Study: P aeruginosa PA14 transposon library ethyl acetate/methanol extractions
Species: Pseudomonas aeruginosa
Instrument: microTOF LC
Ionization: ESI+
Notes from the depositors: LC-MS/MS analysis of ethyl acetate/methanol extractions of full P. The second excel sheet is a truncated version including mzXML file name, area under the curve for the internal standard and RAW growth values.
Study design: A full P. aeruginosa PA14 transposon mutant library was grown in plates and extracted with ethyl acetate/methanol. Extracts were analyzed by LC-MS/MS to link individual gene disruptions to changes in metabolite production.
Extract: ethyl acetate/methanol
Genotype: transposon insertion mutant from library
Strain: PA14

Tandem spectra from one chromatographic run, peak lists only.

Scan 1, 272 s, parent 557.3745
147.000 [32] / 164.027 [38] / 184.066 [48] /
239.116 [35] / 270.184 [1000] / 271.188 [203] /
272.200 [633] / 273.199 [78] / 284.195 [81] /
285.202 [63] / 286.174 [87] / 287.183 [62] /
288.196 [490] / 289.200 [95]

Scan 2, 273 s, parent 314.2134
146.065 [160] / 158.058 [174] / 159.068 [558] /
162.055 [200] / 172.078 [482] / 176.075 [164] /
183.066 [190] / 184.077 [794] / 186.086 [142] /
196.073 [182] / 198.092 [187] / 296.201 [155] /
312.196 [175] / 314.213 [1000]

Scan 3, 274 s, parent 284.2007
146.056 [172] / 158.057 [248] / 159.068 [1000] /
162.056 [270] / 172.079 [202] / 174.057 [259] /
175.062 [295] / 183.070 [251] / 184.076 [686] /
186.083 [227] / 188.075 [172] / 198.093 [716] /
199.104 [159] / 284.202 [310]

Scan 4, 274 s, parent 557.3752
85.099 [26] / 159.070 [30] / 160.084 [22] /
185.084 [39] / 270.187 [1000] / 271.190 [118] /
272.202 [664] / 273.210 [46] / 277.125 [22] /
286.180 [49] / 287.103 [22] / 288.199 [695] /
289.203 [135] / 328.004 [25]

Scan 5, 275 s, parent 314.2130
158.062 [182] / 159.068 [512] / 160.071 [139] /
162.054 [141] / 172.078 [426] / 174.055 [132] /
184.074 [518] / 185.080 [210] / 188.071 [142] /
199.098 [124] / 210.091 [120] / 216.104 [140] /
296.201 [144] / 314.213 [1000]

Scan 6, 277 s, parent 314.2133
158.062 [129] / 159.069 [626] / 160.074 [164] /
162.055 [138] / 172.076 [516] / 174.057 [127] /
175.064 [279] / 176.070 [148] / 183.066 [134] /
184.077 [254] / 186.092 [177] / 198.090 [140] /
216.103 [121] / 314.212 [1000]

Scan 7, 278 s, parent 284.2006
146.052 [152] / 159.069 [519] / 160.068 [165] /
162.058 [319] / 172.076 [412] / 175.063 [585] /
176.070 [165] / 184.074 [649] / 185.086 [396] /
186.057 [412] / 188.068 [333] / 198.091 [800] /
199.099 [183] / 284.202 [1000]

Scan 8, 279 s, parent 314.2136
158.061 [216] / 159.068 [715] / 160.073 [115] /
162.056 [190] / 172.078 [521] / 174.054 [96] /
175.063 [135] / 176.072 [119] / 184.076 [347] /
196.078 [113] / 198.091 [146] / 212.107 [99] /
216.102 [131] / 314.213 [1000]

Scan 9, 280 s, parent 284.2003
146.059 [222] / 158.057 [222] / 159.068 [475] /
160.082 [163] / 162.054 [163] / 172.076 [283] /
173.080 [189] / 174.059 [207] / 175.060 [342] /
184.075 [1000] / 185.087 [268] / 186.057 [725] /
188.069 [240] / 198.092 [801]

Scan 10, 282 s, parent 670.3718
150.968 [143] / 171.131 [143] / 213.086 [155] /
263.043 [180] / 315.107 [408] / 317.129 [196] /
339.086 [127] / 357.193 [216] / 381.263 [1000] /
382.262 [131] / 503.252 [249] / 537.231 [176] /
555.214 [188] / 626.812 [147]

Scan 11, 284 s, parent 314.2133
159.068 [670] / 160.072 [191] / 162.055 [186] /
172.075 [378] / 175.060 [170] / 176.071 [151] /
183.067 [216] / 184.075 [997] / 185.082 [269] /
196.074 [142] / 210.092 [176] / 216.102 [147] /
312.197 [158] / 314.210 [1000]

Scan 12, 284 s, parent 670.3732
124.994 [179] / 153.129 [192] / 185.012 [389] /
203.019 [262] / 211.133 [183] / 245.037 [349] /
315.103 [1000] / 333.121 [227] / 381.258 [943] /
391.163 [249] / 409.159 [441] / 503.256 [384] /
527.321 [463] / 537.227 [214]

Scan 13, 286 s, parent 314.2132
158.061 [136] / 159.069 [621] / 160.074 [131] /
162.053 [118] / 172.076 [367] / 174.058 [88] /
175.062 [115] / 183.067 [67] / 184.075 [299] /
185.084 [76] / 186.088 [95] / 188.073 [71] /
198.089 [134] / 314.213 [1000]

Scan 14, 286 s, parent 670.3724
85.032 [217] / 171.140 [235] / 185.010 [200] /
211.116 [274] / 245.035 [222] / 315.104 [856] /
316.100 [252] / 323.139 [191] / 381.260 [1000] /
391.154 [213] / 392.104 [213] / 503.250 [430] /
527.320 [261] / 537.222 [270]

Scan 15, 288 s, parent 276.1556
143.024 [49] / 146.058 [160] / 147.069 [85] /
175.064 [1000] / 176.069 [127] / 188.071 [154] /
189.079 [111] / 198.953 [51] / 202.087 [76] /
203.087 [63] / 230.115 [55] / 231.189 [49] /
274.186 [302] / 276.157 [619]

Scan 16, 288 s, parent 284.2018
118.066 [126] / 158.061 [129] / 159.072 [506] /
172.078 [168] / 175.066 [444] / 184.077 [664] /
185.085 [388] / 186.058 [921] / 188.072 [286] /
198.088 [291] / 200.071 [173] / 201.080 [168] /
202.083 [155] / 284.199 [1000]

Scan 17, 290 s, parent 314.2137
158.060 [203] / 159.068 [715] / 160.074 [105] /
162.056 [190] / 172.075 [572] / 174.056 [119] /
175.064 [160] / 176.071 [150] / 184.077 [342] /
185.081 [107] / 186.092 [144] / 198.091 [302] /
212.106 [117] / 314.213 [1000]

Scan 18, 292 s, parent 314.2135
158.061 [97] / 159.067 [342] / 162.054 [87] /
172.075 [176] / 175.066 [83] / 184.076 [161] /
185.081 [75] / 186.080 [84] / 198.092 [381] /
199.097 [94] / 212.110 [94] / 296.200 [98] /
312.228 [84] / 314.212 [1000]

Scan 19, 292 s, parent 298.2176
145.059 [36] / 159.069 [203] / 160.072 [34] /
172.078 [133] / 184.073 [133] / 185.079 [77] /
186.060 [46] / 194.955 [41] / 210.092 [72] /
211.099 [134] / 212.100 [35] / 262.138 [35] /
296.205 [172] / 298.217 [1000]

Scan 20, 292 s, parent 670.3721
207.014 [201] / 211.133 [303] / 263.042 [285] /
287.113 [306] / 305.122 [250] / 315.106 [620] /
333.109 [260] / 381.259 [1000] / 391.155 [225] /
410.182 [201] / 503.244 [373] / 527.324 [334] /
537.222 [359] / 561.292 [264]

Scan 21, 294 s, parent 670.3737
85.031 [182] / 129.055 [205] / 153.128 [160] /
203.024 [182] / 211.128 [153] / 305.127 [203] /
315.105 [328] / 317.130 [216] / 381.262 [1000] /
391.154 [166] / 409.168 [209] / 503.246 [234] /
527.319 [222] / 537.218 [224]

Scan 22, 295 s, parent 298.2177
70.066 [29] / 133.065 [30] / 159.071 [287] /
160.073 [43] / 168.080 [53] / 172.075 [153] /
173.075 [31] / 184.075 [232] / 185.084 [118] /
196.086 [30] / 210.091 [70] / 211.102 [35] /
296.199 [123] / 298.216 [1000]

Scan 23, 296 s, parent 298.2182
159.067 [231] / 168.081 [33] / 172.076 [270] /
173.080 [81] / 183.064 [76] / 184.076 [435] /
185.082 [178] / 186.088 [102] / 187.088 [31] /
196.072 [31] / 198.089 [41] / 211.096 [52] /
296.206 [74] / 298.219 [1000]

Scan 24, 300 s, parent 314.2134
158.059 [107] / 159.068 [559] / 162.055 [103] /
172.075 [217] / 175.065 [99] / 176.071 [83] /
183.069 [77] / 184.074 [357] / 185.081 [110] /
186.085 [133] / 188.073 [90] / 198.091 [417] /
312.228 [87] / 314.213 [1000]

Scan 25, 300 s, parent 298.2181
159.067 [225] / 160.072 [19] / 168.079 [46] /
172.076 [150] / 173.084 [32] / 183.067 [22] /
184.077 [278] / 185.083 [213] / 186.093 [53] /
187.097 [9] / 198.091 [37] / 199.096 [30] /
296.201 [15] / 298.217 [1000]

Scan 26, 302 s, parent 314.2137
159.067 [429] / 160.074 [112] / 162.055 [193] /
172.076 [309] / 174.055 [69] / 175.062 [116] /
183.068 [90] / 184.077 [182] / 186.089 [145] /
198.092 [344] / 200.102 [73] / 245.103 [93] /
312.235 [307] / 314.213 [1000]

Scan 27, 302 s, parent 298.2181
158.056 [22] / 159.070 [301] / 160.074 [13] /
168.080 [30] / 172.076 [190] / 173.078 [27] /
184.076 [291] / 185.084 [197] / 186.089 [59] /
198.090 [72] / 199.100 [19] / 202.956 [13] /
296.202 [13] / 298.217 [1000]

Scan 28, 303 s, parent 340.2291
159.070 [358] / 160.076 [237] / 172.059 [123] /
176.069 [222] / 196.073 [203] / 197.070 [117] /
198.093 [279] / 199.097 [184] / 227.099 [228] /
228.099 [158] / 245.111 [130] / 250.243 [130] /
252.139 [193] / 340.227 [1000]

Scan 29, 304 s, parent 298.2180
158.066 [26] / 159.069 [225] / 160.076 [30] /
162.058 [21] / 168.081 [34] / 172.077 [152] /
173.080 [41] / 184.076 [475] / 185.083 [172] /
186.093 [86] / 198.092 [39] / 199.099 [45] /
210.091 [22] / 298.218 [1000]

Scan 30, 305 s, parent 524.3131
171.140 [445] / 185.080 [139] / 211.132 [307] /
245.026 [215] / 253.088 [146] / 263.126 [208] /
305.115 [172] / 305.200 [142] / 347.144 [142] /
357.190 [1000] / 381.262 [953] / 409.167 [142] /
433.251 [157] / 469.515 [157]

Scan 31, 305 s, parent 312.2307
159.068 [397] / 172.076 [517] / 173.080 [298] /
175.063 [1000] / 183.068 [315] / 184.076 [421] /
185.086 [356] / 198.090 [651] / 227.095 [507] /
231.052 [442] / 245.106 [606] / 263.118 [647] /
310.215 [592] / 312.231 [671]

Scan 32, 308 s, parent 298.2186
145.049 [13] / 159.069 [374] / 160.072 [28] /
168.081 [54] / 172.077 [256] / 173.084 [47] /
183.071 [15] / 184.076 [406] / 185.085 [238] /
186.091 [78] / 198.093 [77] / 199.101 [15] /
228.137 [12] / 298.219 [1000]

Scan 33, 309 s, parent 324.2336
120.048 [72] / 158.058 [68] / 159.068 [508] /
160.076 [100] / 170.070 [76] / 172.076 [771] /
178.131 [72] / 183.069 [70] / 184.076 [264] /
185.081 [91] / 198.090 [614] / 199.099 [148] /
210.087 [74] / 324.233 [1000]

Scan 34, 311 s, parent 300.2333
158.069 [54] / 159.067 [357] / 160.076 [65] /
172.081 [58] / 173.082 [44] / 174.060 [44] /
184.077 [195] / 185.084 [122] / 186.078 [52] /
199.097 [44] / 258.180 [46] / 298.218 [634] /
298.335 [80] / 300.234 [1000]

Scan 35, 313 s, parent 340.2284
158.058 [242] / 159.070 [1000] / 160.075 [208] /
162.049 [319] / 172.080 [242] / 175.068 [201] /
176.069 [191] / 184.073 [440] / 186.090 [158] /
197.085 [198] / 198.088 [252] / 227.099 [168] /
295.183 [191] / 324.242 [218]

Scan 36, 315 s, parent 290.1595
130.068 [33] / 146.058 [28] / 147.070 [54] /
159.069 [30] / 171.031 [47] / 174.056 [35] /
175.063 [289] / 176.066 [44] / 188.068 [62] /
189.078 [41] / 202.089 [27] / 245.107 [60] /
263.119 [64] / 288.197 [1000]

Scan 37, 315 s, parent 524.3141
185.009 [191] / 203.025 [155] / 211.131 [525] /
245.104 [239] / 263.046 [236] / 263.116 [294] /
287.121 [245] / 305.127 [219] / 317.136 [111] /
331.139 [124] / 357.189 [623] / 381.262 [1000] /
409.179 [201] / 415.235 [191]

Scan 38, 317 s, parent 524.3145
203.023 [258] / 211.127 [429] / 221.106 [179] /
245.036 [146] / 245.104 [150] / 263.044 [152] /
263.115 [208] / 305.125 [253] / 317.127 [154] /
323.140 [115] / 357.186 [802] / 373.212 [119] /
381.261 [1000] / 409.173 [156]

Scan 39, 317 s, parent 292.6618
110.976 [115] / 175.064 [130] / 178.071 [102] /
181.000 [107] / 185.016 [86] / 203.064 [158] /
209.087 [188] / 221.099 [158] / 227.099 [262] /
245.105 [1000] / 263.117 [521] / 264.120 [94] /
281.113 [94] / 290.198 [267]

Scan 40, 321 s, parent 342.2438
159.071 [261] / 172.077 [187] / 175.059 [95] /
184.072 [53] / 188.066 [56] / 189.067 [61] /
192.966 [81] / 198.087 [61] / 216.102 [56] /
228.156 [58] / 230.110 [63] / 240.241 [49] /
324.240 [98] / 342.247 [1000]

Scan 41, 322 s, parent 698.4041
129.052 [263] / 147.062 [201] / 158.997 [216] /
185.015 [198] / 245.031 [363] / 281.057 [245] /
315.107 [1000] / 317.129 [435] / 333.112 [266] /
409.166 [216] / 409.289 [838] / 537.223 [334] /
555.349 [705] / 589.338 [237]

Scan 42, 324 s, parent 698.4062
71.054 [191] / 85.032 [397] / 153.056 [213] /
171.067 [217] / 173.012 [195] / 185.010 [279] /
245.029 [265] / 305.134 [279] / 315.110 [746] /
317.120 [213] / 391.151 [221] / 409.296 [1000] /
503.253 [309] / 589.326 [243]

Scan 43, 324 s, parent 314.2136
146.058 [92] / 147.067 [94] / 159.066 [135] /
160.116 [122] / 172.074 [245] / 175.064 [421] /
184.076 [128] / 186.060 [110] / 188.068 [418] /
189.081 [97] / 204.922 [97] / 227.089 [117] /
312.216 [145] / 314.213 [1000]

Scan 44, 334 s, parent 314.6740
134.067 [333] / 137.103 [417] / 146.061 [323] /
174.963 [375] / 175.065 [979] / 184.075 [396] /
186.088 [1000] / 188.068 [531] / 189.078 [958] /
203.037 [354] / 214.073 [333] / 296.318 [604] /
297.333 [448] / 300.894 [302]

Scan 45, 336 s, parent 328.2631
159.066 [136] / 170.964 [60] / 172.078 [80] /
173.087 [58] / 184.076 [98] / 185.085 [117] /
190.108 [54] / 217.040 [55] / 245.100 [78] /
271.121 [117] / 273.140 [147] / 289.140 [61] /
326.246 [239] / 328.262 [1000]

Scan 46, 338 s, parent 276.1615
91.056 [59] / 158.058 [67] / 159.061 [92] /
162.058 [114] / 172.081 [139] / 174.058 [73] /
175.063 [1000] / 176.065 [120] / 188.066 [71] /
194.928 [65] / 198.093 [151] / 202.096 [69] /
268.178 [82] / 274.179 [208]

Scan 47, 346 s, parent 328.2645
111.000 [96] / 159.067 [222] / 177.012 [139] /
184.075 [164] / 207.049 [174] / 221.104 [285] /
227.089 [119] / 245.108 [303] / 246.116 [167] /
249.135 [104] / 263.121 [189] / 273.138 [308] /
326.247 [217] / 328.264 [1000]

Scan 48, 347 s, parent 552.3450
171.135 [211] / 179.016 [224] / 203.038 [273] /
211.137 [584] / 240.083 [224] / 263.047 [360] /
327.139 [311] / 331.140 [242] / 353.126 [217] /
357.188 [696] / 385.217 [472] / 409.174 [317] /
409.294 [1000] / 443.270 [230]

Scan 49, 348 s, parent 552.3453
85.030 [279] / 163.147 [287] / 169.042 [243] /
181.155 [259] / 211.129 [676] / 237.021 [206] /
273.136 [194] / 313.094 [166] / 333.161 [182] /
357.191 [822] / 385.220 [198] / 409.295 [1000] /
410.291 [227] / 461.278 [227]

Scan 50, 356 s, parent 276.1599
83.980 [59] / 147.069 [79] / 175.064 [1000] /
176.899 [79] / 186.121 [64] / 188.085 [59] /
196.068 [95] / 198.087 [69] / 207.053 [56] /
208.984 [61] / 215.110 [66] / 220.121 [125] /
228.105 [59] / 274.187 [345]

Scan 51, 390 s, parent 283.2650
135.117 [189] / 146.056 [303] / 147.077 [131] /
158.066 [149] / 163.147 [206] / 171.073 [143] /
175.066 [526] / 184.073 [194] / 186.056 [1000] /
202.085 [234] / 214.092 [177] / 222.112 [177] /
226.091 [389] / 281.054 [154]

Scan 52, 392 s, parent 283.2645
82.949 [252] / 97.070 [342] / 107.060 [260] /
120.055 [228] / 135.132 [252] / 146.053 [415] /
153.129 [211] / 158.058 [260] / 159.073 [268] /
175.063 [943] / 186.056 [1000] / 198.091 [350] /
227.127 [211] / 240.133 [252]

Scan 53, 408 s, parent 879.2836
116.056 [73] / 128.147 [45] / 172.115 [195] /
173.116 [41] / 268.022 [37] / 286.039 [70] /
286.185 [18] / 471.103 [1000] / 472.109 [203] /
473.104 [452] / 474.105 [85] / 475.095 [45] /
555.650 [23] / 755.126 [23]

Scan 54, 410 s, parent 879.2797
116.054 [77] / 117.057 [39] / 128.144 [26] /
172.115 [186] / 173.130 [17] / 286.032 [39] /
288.198 [21] / 292.125 [23] / 304.187 [19] /
471.107 [1000] / 472.102 [227] / 473.103 [516] /
474.104 [50] / 475.096 [33]

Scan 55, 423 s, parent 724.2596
241.194 [38] / 333.036 [66] / 359.052 [76] /
369.074 [50] / 433.121 [64] / 459.855 [36] /
493.155 [39] / 667.188 [208] / 668.213 [76] /
669.206 [107] / 683.234 [1000] / 684.239 [240] /
685.230 [302] / 686.228 [76]

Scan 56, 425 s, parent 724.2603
333.026 [78] / 349.065 [93] / 359.048 [85] /
403.122 [111] / 415.104 [149] / 435.111 [77] /
627.166 [80] / 667.205 [216] / 668.207 [91] /
669.218 [71] / 683.237 [1000] / 684.236 [566] /
685.235 [693] / 721.354 [80]

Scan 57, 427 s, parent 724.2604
333.049 [78] / 359.047 [167] / 399.072 [128] /
415.105 [100] / 433.117 [106] / 667.206 [206] /
668.219 [65] / 669.196 [69] / 670.187 [60] /
683.236 [1000] / 684.237 [497] / 685.227 [454] /
685.432 [109] / 686.229 [65]

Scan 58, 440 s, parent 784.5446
118.087 [37] / 122.098 [1000] / 123.098 [108] /
124.089 [66] / 125.851 [33] / 234.165 [34] /
403.944 [36] / 439.208 [52] / 495.261 [102] /
551.346 [41] / 607.390 [51] / 608.394 [46] /
663.467 [33] / 664.465 [31]

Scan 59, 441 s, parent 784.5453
122.099 [1000] / 123.103 [154] / 124.088 [76] /
125.086 [36] / 133.096 [32] / 214.159 [46] /
495.264 [111] / 497.263 [35] / 538.420 [35] /
551.332 [79] / 607.397 [139] / 608.388 [36] /
663.458 [34] / 664.453 [37]

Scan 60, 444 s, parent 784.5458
118.088 [59] / 122.099 [1000] / 123.094 [138] /
124.088 [159] / 269.026 [28] / 439.202 [17] /
495.260 [53] / 496.261 [21] / 551.328 [87] /
552.345 [35] / 607.403 [60] / 609.407 [20] /
663.446 [24]

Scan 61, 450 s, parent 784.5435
118.094 [30] / 122.097 [1000] / 123.101 [85] /
124.089 [113] / 206.164 [36] / 235.131 [31] /
375.249 [46] / 424.187 [36] / 452.279 [30] /
495.260 [110] / 496.278 [73] / 607.389 [49] /
608.395 [48] / 663.460 [34]

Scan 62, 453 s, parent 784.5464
122.098 [1000] / 123.096 [141] / 191.048 [65] /
211.043 [65] / 219.166 [62] / 239.095 [85] /
316.231 [82] / 369.369 [68] / 439.190 [79] /
456.278 [96] / 551.328 [85] / 607.388 [82] /
663.466 [152] / 781.190 [82]

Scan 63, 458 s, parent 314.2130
77.039 [244] / 104.048 [283] / 159.061 [197] /
174.062 [441] / 175.059 [756] / 176.056 [189] /
186.052 [811] / 187.058 [220] / 188.072 [1000] /
189.054 [276] / 191.040 [228] / 202.084 [228] /
232.169 [236] / 312.198 [354]

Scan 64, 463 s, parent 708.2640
279.110 [44] / 299.025 [55] / 333.057 [73] /
383.081 [76] / 415.113 [42] / 433.120 [93] /
435.115 [57] / 651.204 [107] / 652.205 [44] /
667.236 [1000] / 668.236 [302] / 669.232 [421] /
670.237 [110] / 708.258 [43]

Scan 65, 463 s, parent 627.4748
191.111 [98] / 204.101 [69] / 232.140 [82] /
256.176 [92] / 270.207 [66] / 297.195 [1000] /
298.196 [187] / 313.272 [158] / 315.209 [177] /
340.354 [87] / 372.230 [77] / 389.246 [232] /
390.253 [187] / 627.478 [781]

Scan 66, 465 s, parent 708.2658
299.025 [71] / 317.031 [67] / 333.061 [105] /
383.080 [82] / 433.116 [80] / 435.118 [67] /
651.203 [143] / 652.202 [97] / 653.206 [71] /
667.237 [1000] / 668.238 [353] / 669.232 [511] /
670.230 [160] / 685.254 [52]

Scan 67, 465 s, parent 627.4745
187.166 [70] / 239.224 [79] / 260.154 [119] /
269.197 [144] / 297.195 [1000] / 298.206 [171] /
300.198 [115] / 305.244 [70] / 313.270 [302] /
315.212 [140] / 371.231 [349] / 389.240 [146] /
427.213 [77] / 627.476 [712]

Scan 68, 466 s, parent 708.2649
279.130 [101] / 315.021 [158] / 317.034 [119] /
319.027 [108] / 333.044 [223] / 343.054 [108] /
383.077 [140] / 415.109 [161] / 433.106 [106] /
651.209 [138] / 652.238 [92] / 667.243 [1000] /
668.236 [204] / 669.225 [573]

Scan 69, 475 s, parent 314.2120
146.061 [70] / 158.057 [76] / 175.062 [266] /
184.109 [78] / 186.058 [165] / 187.061 [86] /
188.076 [115] / 196.076 [107] / 200.068 [138] /
203.091 [84] / 257.022 [136] / 287.166 [73] /
312.180 [157] / 314.207 [1000]
